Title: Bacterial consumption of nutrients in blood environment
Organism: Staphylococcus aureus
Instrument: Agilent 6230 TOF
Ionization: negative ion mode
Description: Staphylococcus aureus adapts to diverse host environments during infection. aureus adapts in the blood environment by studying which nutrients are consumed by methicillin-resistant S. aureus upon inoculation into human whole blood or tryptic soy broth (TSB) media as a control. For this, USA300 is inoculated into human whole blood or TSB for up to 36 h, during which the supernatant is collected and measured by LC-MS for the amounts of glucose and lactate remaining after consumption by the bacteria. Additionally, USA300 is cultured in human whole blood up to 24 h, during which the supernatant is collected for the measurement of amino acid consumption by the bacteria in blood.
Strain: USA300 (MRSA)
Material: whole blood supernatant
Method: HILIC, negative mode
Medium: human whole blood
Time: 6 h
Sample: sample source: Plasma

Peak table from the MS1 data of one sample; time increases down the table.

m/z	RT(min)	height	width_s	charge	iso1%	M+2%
468.867	21.24	6.2e3	40	-	-	-
482.854	21.24	6.1e3	6	-	-	-
516.834	21.24	5.9e3	27	-	-	-
530.825	21.25	6.0e3	4	1	51	-
336.922	21.27	6.8e3	33	-	-	-
150.947	21.27	6.6e3	299	-	-	-
424.889	21.27	6.6e3	63	-	-	-
258.920	21.29	7.5e3	23	-	-	-
456.869	21.29	6.3e3	28	-	-	-
1023.575	21.29	6.3e3	16	-	-	-
490.875	21.30	7.3e3	12	-	-	-
344.914	21.30	6.0e3	14	-	-	-
505.881	21.30	5.9e3	21	-	-	-
155.008	21.32	2.9e4	6	-	-	-
566.853	21.32	8.2e3	39	-	-	-
486.871	21.32	7.2e3	12	-	-	-
446.875	21.32	6.6e3	14	-	-	-
143.984	21.32	6.2e3	72	-	-	-
338.900	21.32	6.2e3	17	-	-	-
111.857	21.34	1.3e4	6	-	-	-
452.862	21.34	7.3e3	13	-	-	-
90.134	21.35	1.6e4	9	-	-	-
299.934	21.35	6.1e3	74	-	-	-
470.869	21.35	5.9e3	9	-	-	-
422.859	21.37	6.9e3	59	-	-	-
190.934	21.39	6.1e3	7	-	-	-
362.886	21.40	1.6e4	21	-	-	-
205.963	21.40	6.5e3	11	-	-	-
464.845	21.40	6.4e3	12	-	-	-
294.895	21.44	8.2e3	6	-	-	-
440.874	21.45	7.2e3	8	-	-	-
482.859	21.45	6.1e3	28	-	-	-
522.839	21.45	6.0e3	10	-	-	-
336.926	21.45	5.9e3	16	-	-	-
430.868	21.47	1.1e4	22	-	-	-
360.888	21.47	7.1e3	18	-	-	-
236.947	21.49	7.7e3	60	-	-	-
234.917	21.50	9.3e3	109	-	-	-
284.945	21.50	7.2e3	10	-	-	-
462.850	21.52	6.8e3	82	-	-	-
